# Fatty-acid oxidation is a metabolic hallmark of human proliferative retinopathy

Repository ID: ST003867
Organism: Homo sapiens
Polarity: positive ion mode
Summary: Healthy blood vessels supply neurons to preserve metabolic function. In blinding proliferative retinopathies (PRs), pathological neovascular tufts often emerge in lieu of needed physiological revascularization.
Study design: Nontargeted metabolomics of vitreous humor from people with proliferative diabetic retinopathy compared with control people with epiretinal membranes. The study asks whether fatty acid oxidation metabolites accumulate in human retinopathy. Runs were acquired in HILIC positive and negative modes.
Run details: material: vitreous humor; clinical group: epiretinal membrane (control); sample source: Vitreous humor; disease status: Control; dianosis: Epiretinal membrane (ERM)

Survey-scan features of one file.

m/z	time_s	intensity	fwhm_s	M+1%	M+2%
422.384	123	2.8e5	2	-	-
301.165	123	2.8e5	4	-	-
355.284	123	2.8e5	2	-	-
128.107	123	2.8e5	10	-	-
83.085	123	2.8e5	4	-	-
219.138	123	2.8e5	3	-	-
311.185	123	2.8e5	4	-	-
341.172	123	2.7e5	2	-	-
145.101	123	2.7e5	3	-	-
143.070	123	2.7e5	10	-	-
339.180	123	2.7e5	4	-	-
137.133	123	2.7e5	4	-	-
285.133	123	2.6e5	4	-	-
113.096	123	2.6e5	4	-	-
207.102	123	2.6e5	4	-	-
221.190	123	2.6e5	3	-	-
241.107	123	2.6e5	6	-	-
292.227	123	2.6e5	3	-	-
307.190	123	2.5e5	3	-	-
327.180	123	2.5e5	4	-	-
320.170	123	2.4e5	4	-	-
327.217	123	2.4e5	3	-	-
267.123	123	2.3e5	3	-	-
311.149	123	2.3e5	3	-	-
157.122	123	2.2e5	4	-	-
213.148	123	2.2e5	3	-	-
279.232	123	2.2e5	3	-	-
351.217	123	2.2e5	4	-	-
355.212	123	2.1e5	2	-	-
259.154	123	2.1e5	2	-	-
311.222	123	2.1e5	4	-	-
405.285	123	2.0e5	2	-	-
263.164	123	1.9e5	4	-	-
233.117	123	1.8e5	5	-	-
299.113	123	1.6e5	4	-	-
351.253	123	1.6e5	5	-	-
133.086	123	1.5e5	7	-	-
217.122	123	1.5e5	9	-	-
251.146	124	1.3e6	3	-	-
482.405	124	1.3e6	3	35	-
198.149	124	1.2e6	3	-	-
214.180	124	1.1e6	3	-	-
383.093	124	1.1e6	2	-	-
330.046	124	1.0e6	2	-	-
296.259	124	1.0e6	3	-	-
200.164	124	9.8e5	3	-	-
570.458	124	9.3e5	3	-	-
335.279	124	9.2e5	2	-	-
540.447	124	8.9e5	2	-	-
410.348	124	8.3e5	2	-	-
468.390	124	8.2e5	2	-	-
163.133	124	8.1e5	4	-	-
424.363	124	8.1e5	3	-	-
496.421	124	7.8e5	3	-	-
99.080	124	7.6e5	8	-	-
584.473	124	7.3e5	3	-	-
502.374	124	7.1e5	2	-	-
396.332	124	7.0e5	2	-	-
512.416	124	6.9e5	3	-	-
251.164	124	6.9e5	5	-	-
185.117	124	6.2e5	3	-	-
144.138	124	5.7e5	2	-	-
183.138	124	5.3e5	4	-	-
179.143	124	5.2e5	3	-	-
156.040	124	4.8e5	7	-	-
229.180	124	4.6e5	3	-	-
227.164	124	4.3e5	4	-	-
221.154	124	4.2e5	3	-	-
230.175	124	4.2e5	3	-	-
240.196	124	4.0e5	2	-	-
301.089	124	3.9e5	3	-	-
268.227	124	3.9e5	2	-	-
110.060	124	3.9e5	3	-	-
85.065	124	3.9e5	4	-	-
127.112	124	3.9e5	4	-	-
272.222	124	3.9e5	3	-	-
76.039	124	3.8e5	3	-	-
222.053	124	3.8e5	3	-	-
173.081	124	3.7e5	7	-	-
242.175	124	3.7e5	3	-	-
288.253	124	3.6e5	3	-	-
316.285	124	3.5e5	2	-	-
327.301	124	3.5e5	3	-	-
203.180	124	3.5e5	3	-	-
310.238	124	3.5e5	2	-	-
210.060	124	3.5e5	4	-	-
454.374	124	3.4e5	2	-	-
229.143	124	3.4e5	3	-	-
247.108	124	3.4e5	2	-	-
210.185	124	3.3e5	3	-	-
151.148	124	3.2e5	3	-	-
273.170	124	3.2e5	2	-	-
281.175	124	3.1e5	3	-	-
293.175	124	3.0e5	4	-	-
216.159	124	2.9e5	3	-	-
239.201	124	2.9e5	3	-	-
227.212	124	2.8e5	2	-	-
258.206	124	2.8e5	3	-	-
316.158	124	2.8e5	2	-	-
184.170	124	2.7e5	3	-	-
350.217	124	2.6e5	3	-	-
197.081	124	2.5e5	3	-	-
189.127	124	2.4e5	4	-	-
231.123	124	2.4e5	3	-	-
85.028	124	2.3e5	5	-	-
277.180	124	2.3e5	4	-	-
299.270	124	2.3e5	3	-	-
196.170	124	2.2e5	5	-	-
270.243	124	2.1e5	2	-	-
182.154	124	2.1e5	5	-	-
364.197	124	2.0e5	4	-	-
247.133	124	2.0e5	3	-	-
381.311	124	2.0e5	3	-	-
71.049	124	2.0e5	8	-	-
203.143	124	1.8e5	5	-	-
130.086	124	1.7e5	4	-	-
614.484	124	5.1e5	3	-	-
628.500	124	3.4e5	3	-	-
556.442	124	3.4e5	3	-	-
186.149	124	2.9e5	7	-	-
288.038	124	2.7e5	3	-	-
283.175	124	2.5e5	13	-	-
160.023	124	2.3e5	5	-	-
130.050	124	2.2e5	4	-	-
184.133	124	2.2e5	4	-	-
203.091	124	1.7e5	8	-	-
210.061	125	7.7e5	3	-	-
73.065	125	5.8e5	11	-	-
550.629	125	3.6e5	4	-	-
239.149	125	3.9e5	14	-	-
206.066	125	1.6e5	5	-	-
214.085	125	1.4e5	12	-	-
224.077	125	1.3e5	4	-	-
702.536	125	1.1e5	3	-	-
177.040	125	9.0e4	3	-	-
84.064	125	8.8e4	4	-	-
366.016	125	7.7e4	6	-	-
207.159	126	4.7e5	9	15	-
230.140	126	4.5e5	7	-	-
80.948	126	3.7e5	6	-	-
165.076	126	2.2e5	6	-	-
130.159	126	2.2e5	5	-	-
72.081	126	1.8e5	5	-	-
188.067	126	1.6e5	5	-	-
139.050	126	1.5e5	12	-	-
344.228	126	1.2e5	7	-	-
229.881	126	9.5e4	7	-	-
77.039	126	8.4e4	4	-	-
327.201	126	8.2e4	4	-	-
217.107	126	9.4e5	41	-	-
262.180	126	2.8e5	5	-	-
214.095	126	1.7e5	5	-	-
94.065	126	1.2e5	166	-	-
214.084	127	1.7e5	5	-	-
215.089	127	1.1e5	4	-	-
216.096	127	1.1e5	4	-	-
141.041	127	8.0e4	4	-	-
637.306	128	1.5e5	2	-	-
300.202	128	1.4e5	13	-	-
246.908	128	8.7e4	6	-	-
149.023	128	7.4e5	302	-	-
460.269	128	6.0e5	8	26	-
104.107	128	1.8e5	6	-	-
153.041	128	1.4e5	7	-	-
179.041	128	1.2e5	6	-	-
339.345	128	1.1e5	4	-	-
338.050	129	3.2e5	9	-	-
340.047	129	2.5e5	7	-	-
446.054	129	1.6e5	7	-	-
177.044	129	1.3e5	7	-	-
285.047	129	8.2e4	6	-	-
336.053	129	1.5e5	7	-	-
444.057	129	1.4e5	7	-	-
342.044	129	1.0e5	7	-	-
448.051	129	9.6e4	6	-	-
123.092	131	7.3e5	209	7	-
347.954	131	1.7e5	11	19	-
164.084	131	8.2e4	15	-	-
307.097	132	1.7e5	12	-	-
85.076	133	1.5e5	2	-	-
366.067	138	3.6e5	5	-	-
384.077	139	3.4e5	4	-	-
247.118	140	1.3e5	9	-	-
264.144	141	2.7e5	10	12	-
292.139	141	8.9e4	13	-	-
172.115	141	8.7e4	81	-	-
145.086	141	7.6e4	9	-	-
453.167	142	1.8e5	20	-	-
112.018	142	9.1e4	9	-	-
214.085	143	7.6e4	6	-	-
85.076	144	9.9e5	4	-	-
74.060	144	7.1e5	9	-	-
101.071	144	1.2e5	6	-	-
101.035	144	1.1e5	6	-	-
531.408	144	9.9e4	97	37	-
214.095	144	9.2e4	30	-	-
71.060	144	7.7e4	12	-	-
122.071	144	2.0e5	3	-	-
151.098	144	1.4e5	3	-	-
112.087	144	1.4e5	3	-	-
